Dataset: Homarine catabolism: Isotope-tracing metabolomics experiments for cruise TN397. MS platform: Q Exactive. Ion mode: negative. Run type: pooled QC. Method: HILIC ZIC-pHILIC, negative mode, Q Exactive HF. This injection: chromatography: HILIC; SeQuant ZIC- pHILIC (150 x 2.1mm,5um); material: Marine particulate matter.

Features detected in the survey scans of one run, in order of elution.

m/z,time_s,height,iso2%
190.062,410,6.5e4,-
103.039,410,6.3e4,-
96.044,410,6.1e4,-
112.014,410,6.1e4,-
242.105,410,6.0e4,-
149.035,410,5.5e4,-
182.047,410,5.5e4,-
162.030,410,5.5e4,-
187.098,410,5.3e4,-
226.929,410,4.3e4,-
162.067,411,3.9e5,-
186.078,411,3.8e5,-
86.024,411,3.7e5,-
65.997,411,3.3e5,-
144.056,411,3.0e5,-
172.062,411,2.7e5,-
125.035,411,2.6e5,-
161.083,411,2.5e5,-
161.046,411,2.4e5,-
225.089,411,2.2e5,-
160.051,411,2.1e5,-
174.078,411,2.0e5,-
204.089,411,2.0e5,-
137.035,411,1.9e5,-
98.035,411,1.9e5,-
167.057,411,1.9e5,-
165.077,411,1.8e5,-
213.089,411,1.8e5,-
201.078,411,1.8e5,-
127.050,411,1.7e5,-
173.046,411,1.7e5,-
164.046,411,1.7e5,-
187.062,411,1.6e5,-
114.019,411,1.6e5,-
96.008,411,1.6e5,-
158.072,411,1.6e5,-
152.046,411,1.5e5,-
139.062,411,1.5e5,-
176.082,411,1.5e5,-
119.035,411,1.4e5,-
183.067,411,1.4e5,-
115.050,411,1.3e5,-
123.019,411,1.3e5,-
178.073,411,1.2e5,-
188.057,411,1.2e5,-
239.105,411,1.2e5,-
143.035,411,1.1e5,-
205.073,411,1.1e5,-
150.030,411,9.9e4,-
255.100,411,9.8e4,-
146.046,411,8.5e4,-
155.036,411,8.4e4,-
187.073,411,6.6e4,-
199.062,411,5.7e4,-
165.041,411,5.4e4,-
116.933,411,5.3e4,-
61.115,412,2.6e5,-
94.029,412,1.8e5,-
158.046,412,1.6e5,-
85.040,412,1.6e5,-
148.043,412,1.4e5,-
100.039,412,1.2e5,-
110.024,412,1.1e5,-
116.034,412,8.8e4,-
90.970,412,7.4e4,-
87.019,412,7.0e4,-
124.063,412,4.0e4,-
61.027,414,1.1e5,-
131.090,414,6.0e4,-
93.000,415,4.0e4,-
61.002,416,1.9e5,-
61.003,416,1.3e5,-
135.030,418,3.7e5,-
138.066,420,2.9e5,-
160.062,420,2.6e5,-
179.057,420,2.2e5,-
108.039,420,2.0e5,-
225.089,420,1.8e5,-
94.040,420,1.7e5,-
213.089,420,1.7e5,-
184.062,420,1.7e5,-
112.040,420,1.6e5,-
191.093,420,1.4e5,-
228.089,420,1.0e5,-
199.073,420,1.0e5,-
191.057,420,8.8e4,-
232.084,420,8.1e4,-
146.054,420,7.9e4,-
193.073,420,7.7e4,-
196.063,420,6.9e4,-
147.030,420,6.9e4,-
205.073,420,6.8e4,-
201.089,420,6.0e4,-
96.044,420,5.8e4,-
125.046,420,5.6e4,-
164.057,420,5.5e4,-
151.051,420,5.3e4,-
80.024,420,5.3e4,-
187.098,420,4.4e4,-
228.070,421,5.3e4,-
140.985,421,4.1e4,-
169.098,422,2.1e5,-
298.957,422,1.2e5,-
112.014,422,6.3e4,-
248.767,424,4.2e4,-
61.017,425,4.0e5,-
199.170,425,5.7e4,-
471.944,425,4.8e4,-
187.073,425,4.0e4,-
215.010,426,5.0e4,-
170.996,427,9.1e4,-
126.995,427,8.9e4,-
157.011,428,5.6e4,-
115.006,428,3.9e4,-
114.055,428,3.7e4,-
171.138,429,5.3e4,-
109.941,429,5.1e4,-
93.000,430,4.6e4,-
239.113,430,4.0e4,-
139.937,431,5.3e4,-
162.041,432,2.4e5,-
146.045,432,6.2e4,-
63.999,433,1.1e5,-
61.043,433,6.5e4,-
154.947,433,6.5e4,-
211.074,433,4.0e4,-
84.008,434,2.2e5,-
76.987,435,3.2e5,-
122.035,435,3.1e5,-
172.957,435,2.2e5,-
165.019,435,8.7e4,-
84.044,435,5.5e4,-
155.035,435,4.6e4,-
117.045,435,4.5e4,-
174.067,435,4.2e4,-
226.083,436,7.6e4,-
85.040,436,6.0e4,-
214.080,436,1.1e5,-
129.055,438,6.1e4,-
134.046,438,4.4e4,-
117.019,439,4.3e4,-
229.085,440,4.2e4,-
160.062,443,1.4e5,-
82.960,443,7.4e4,-
109.051,443,6.5e4,-
122.035,444,4.3e5,-
150.066,444,3.5e5,-
135.067,444,3.0e5,-
200.094,444,1.6e5,-
202.073,444,1.5e5,-
140.046,444,1.3e5,-
94.040,444,1.3e5,-
191.093,444,1.2e5,-
178.062,444,1.1e5,-
225.089,444,1.1e5,-
204.089,444,1.0e5,-
112.040,444,9.8e4,-
149.082,444,9.7e4,-
176.082,444,8.5e4,-
110.071,444,8.3e4,-
112.051,444,8.0e4,-
210.078,444,7.5e4,-
80.024,444,7.4e4,-
154.061,444,7.4e4,-
122.071,444,6.8e4,-
117.045,444,6.6e4,-
61.003,445,1.2e5,-
139.937,445,5.8e4,-
115.006,446,6.3e4,-
115.050,446,7.2e4,-
211.912,446,6.9e4,-
188.057,446,6.8e4,-
248.767,446,6.4e4,-
157.012,446,6.4e4,-
226.927,446,4.9e4,-
111.055,447,3.5e5,-
95.024,447,3.4e5,-
168.049,447,1.7e5,-
137.046,447,1.1e5,-
185.083,447,1.0e5,-
101.035,447,9.2e4,-
165.077,447,7.8e4,-
129.091,448,1.3e5,-
305.680,448,6.3e4,-
77.968,449,7.3e4,-
76.003,449,6.7e4,-
303.681,451,1.2e5,-
109.941,451,5.6e4,-
233.914,452,2.8e5,-
237.909,452,2.6e5,-
61.028,452,8.8e4,-
203.082,453,9.9e4,-
61.011,453,7.3e4,-
124.051,454,3.6e5,-
90.009,454,2.7e5,-
149.046,454,1.9e5,-
179.057,454,1.5e5,-
117.091,454,5.8e4,-
101.060,455,2.7e5,-
146.035,455,1.0e5,-
